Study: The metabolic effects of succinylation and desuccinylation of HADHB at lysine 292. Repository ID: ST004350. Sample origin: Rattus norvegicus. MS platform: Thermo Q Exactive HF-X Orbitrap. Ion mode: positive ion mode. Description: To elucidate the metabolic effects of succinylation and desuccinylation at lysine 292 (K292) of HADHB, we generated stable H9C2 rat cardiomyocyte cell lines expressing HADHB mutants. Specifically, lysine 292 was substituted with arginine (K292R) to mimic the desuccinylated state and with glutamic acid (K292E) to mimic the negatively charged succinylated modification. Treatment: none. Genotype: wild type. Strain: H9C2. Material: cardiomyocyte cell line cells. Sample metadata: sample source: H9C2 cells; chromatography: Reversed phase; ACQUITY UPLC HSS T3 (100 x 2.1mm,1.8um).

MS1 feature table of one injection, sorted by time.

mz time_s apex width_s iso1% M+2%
221.1749 264 7.8e5 5 - -
177.1269 265 9.3e6 5 13 -
793.5425 265 2.1e6 4 - -
159.1170 265 2.0e6 5 - -
114.0171 265 9.7e5 14 - -
209.1172 265 7.3e5 22 - -
340.1581 266 2.8e6 4 - -
129.1276 266 2.4e6 14 - -
166.1060 266 1.5e6 3 - -
256.2639 266 9.0e5 20 - -
267.1579 266 7.9e5 13 - -
121.0648 266 7.3e5 13 - -
589.2992 267 6.3e6 4 28 -
329.1532 267 4.5e6 9 19 -
611.2804 267 3.6e6 5 31 -
486.2365 267 1.5e6 5 - -
353.1869 267 1.5e6 5 - -
710.3619 267 7.9e5 14 - -
352.3061 267 7.4e5 19 - -
358.1422 267 3.4e6 10 - -
273.0909 267 1.6e6 4 - -
604.2191 267 1.5e6 4 - -
199.9992 267 1.2e6 4 - -
179.9935 267 1.0e6 4 - -
161.0596 267 9.3e5 5 - -
274.0926 267 7.7e5 9 - -
120.9662 267 7.4e5 17 - -
183.0782 268 7.3e6 5 - -
508.7056 268 1.6e6 4 - -
155.0466 268 9.7e5 3 - -
329.1931 268 8.1e5 10 - -
521.2946 269 2.2e6 6 - -
309.2277 269 1.1e6 9 - -
96.0449 269 9.1e5 25 - -
298.1467 269 7.7e5 11 - -
714.8134 270 1.4e6 12 - -
245.0771 270 8.5e5 41 - -
163.0750 270 4.4e6 4 - -
210.0212 270 9.7e5 4 - -
169.0857 270 9.5e5 15 - -
526.2226 271 1.5e6 5 - -
621.0659 271 1.1e6 10 - -
714.8965 272 1.4e6 10 - -
786.3462 272 1.2e6 5 - -
83.0664 272 8.2e5 4 - -
325.1622 272 7.5e5 4 - -
210.1128 273 3.9e6 5 27 -
99.0808 273 1.9e6 8 - -
130.1226 273 8.8e5 4 - -
316.2843 273 7.9e5 4 - -
157.0249 273 6.1e6 5 12 -
881.8319 273 2.4e6 8 - -
144.1381 273 2.3e6 4 - -
556.1451 273 2.1e6 4 - -
239.1255 273 2.1e6 6 - -
187.0645 273 2.1e6 6 - -
149.0365 273 1.3e6 5 - -
190.1594 273 8.7e5 4 - -
161.0959 274 3.6e6 5 - -
291.2363 274 2.2e6 7 - -
165.0113 274 2.0e6 5 - -
565.3164 274 1.6e6 4 - -
177.5385 274 1.2e6 5 - -
296.1614 275 3.0e6 4 - -
225.0426 275 1.7e6 4 - -
173.1328 275 1.0e6 8 - -
293.1719 275 9.4e5 15 - -
182.0811 275 7.5e5 18 - -
171.1495 275 4.4e6 10 - -
271.1108 275 1.7e6 4 - -
714.7282 275 1.5e6 6 - -
933.5153 275 1.4e6 7 - -
182.0313 275 9.3e5 7 - -
211.1695 275 8.2e5 4 - -
103.0588 275 7.3e5 28 - -
347.1642 276 4.2e6 6 20 -
95.0498 276 3.0e6 6 - -
243.1568 276 1.7e6 4 - -
233.1156 277 2.8e6 7 - -
267.1228 277 1.8e6 6 - -
343.1134 277 1.4e6 5 - -
221.1749 277 9.1e5 3 - -
556.2300 278 2.2e6 5 - -
254.1211 278 2.0e6 4 - -
172.1696 278 1.3e6 13 - -
472.1561 278 9.8e5 4 - -
251.1263 278 8.5e5 11 - -
228.1592 278 8.2e5 4 - -
83.0665 278 8.0e5 7 - -
153.9931 278 7.6e5 29 - -
295.1515 278 1.1e6 24 - -
297.1675 278 9.3e5 27 - -
180.0481 279 2.8e6 4 - -
173.0855 279 2.4e6 5 - -
722.8838 279 2.1e6 4 73 -
209.1174 279 1.3e6 13 - -
253.1428 279 1.1e6 35 - -
124.0395 279 8.5e5 34 - -
367.2374 280 1.4e6 6 - -
235.1311 280 8.1e5 12 - -
293.1368 280 7.9e5 4 - -
709.7931 281 7.7e5 6 - -
111.5413 281 9.6e5 16 - -
612.1812 281 7.8e5 16 - -
357.0866 282 9.2e6 6 23 -
114.0376 282 8.0e6 7 - -
352.1330 282 3.5e6 5 - -
307.1112 282 2.1e6 7 - -
236.0430 282 2.0e6 4 - -
189.0690 282 1.5e6 7 - -
151.0968 282 1.1e6 194 - -
96.0449 282 8.1e5 9 - -
881.4355 283 1.9e6 6 - -
248.5697 283 1.0e6 4 - -
228.0567 283 9.9e5 3 - -
256.0460 284 9.7e6 4 12 -
238.0354 284 5.1e6 4 - -
232.1007 284 2.3e6 4 - -
278.0280 284 1.7e6 4 - -
159.1168 284 8.9e5 4 - -
195.1378 284 3.6e6 7 - -
177.1271 284 3.2e6 6 - -
714.7212 284 1.3e6 7 - -
462.2269 284 9.1e5 9 - -
344.1627 284 8.2e5 7 - -
419.3160 284 8.2e5 49 - -
835.1495 285 3.0e6 5 - -
933.4660 285 1.6e6 5 - -
709.9365 285 1.4e6 16 - -
261.1119 285 1.1e6 7 - -
169.0857 286 1.5e6 5 - -
659.8986 286 9.9e5 7 - -
356.1900 287 2.3e6 7 - -
242.1746 287 1.9e6 4 - -
354.1367 287 1.1e6 10 - -
83.0668 287 8.4e5 7 - -
221.1152 287 8.3e5 22 - -
286.0925 287 2.3e6 4 - -
193.1227 287 1.7e6 7 - -
281.1371 287 1.0e6 5 - -
397.1803 288 1.5e6 6 - -
230.1750 289 9.0e6 4 - -
212.1645 289 6.5e6 4 - -
252.1562 289 1.9e6 4 - -
184.1694 289 1.8e6 4 - -
494.1390 289 1.1e6 4 - -
684.1977 289 7.8e5 13 - -
157.1222 290 1.9e6 4 - -
261.1267 290 8.3e6 6 11 -
95.0498 290 2.3e6 6 - -
287.0481 290 1.0e6 4 - -
598.8272 291 1.2e6 13 - -
389.1132 291 9.4e5 5 - -
120.9664 291 8.1e5 37 - -
210.1126 292 5.4e6 4 33 -
113.0964 292 8.5e5 21 - -
118.0472 293 1.3e6 88 - -
599.0790 293 1.2e6 7 - -
540.2392 293 7.3e5 4 - -
364.1211 293 3.3e6 7 - -
123.1169 293 2.4e6 25 - -
121.0285 293 8.3e5 49 - -
249.1471 294 2.0e6 6 - -
200.1648 294 1.7e6 10 - -
297.1372 294 1.5e6 8 - -
227.1643 294 1.4e6 5 - -
621.6972 294 9.6e5 4 - -
232.1369 295 6.4e6 6 14 -
933.3435 295 3.3e6 5 - -
516.1829 295 1.1e6 4 - -
96.0449 295 8.7e5 13 - -
191.1053 295 8.4e5 22 - -
232.1008 295 8.2e5 3 - -
139.0176 296 6.1e6 209 - -
257.2223 296 4.8e6 4 - -
188.1642 296 2.4e6 4 - -
198.1857 296 2.2e6 4 - -
238.1772 296 2.0e6 3 - -
396.1478 296 1.8e6 4 - -
279.2042 296 1.5e6 3 - -
357.1844 296 1.4e6 7 - -
240.1955 296 1.3e6 4 - -
191.1428 296 1.2e6 7 - -
558.2492 296 4.6e6 4 - -
881.6056 296 1.6e6 8 - -
526.2225 296 1.4e6 4 - -
310.1794 297 2.1e6 3 - -
144.1381 297 1.2e6 5 - -
83.0667 297 9.4e5 6 - -
340.1579 298 5.9e6 4 - -
339.1732 298 1.5e6 7 - -
180.1021 298 1.4e6 6 - -
208.1550 298 9.1e5 6 - -
197.1176 298 8.4e5 12 - -
147.0763 298 8.4e5 10 - -
384.2965 299 1.4e6 7 - -
178.0990 299 1.1e6 5 - -
315.1766 299 9.2e5 5 - -
149.0961 299 9.2e5 63 - -
123.0495 299 7.9e5 11 - -
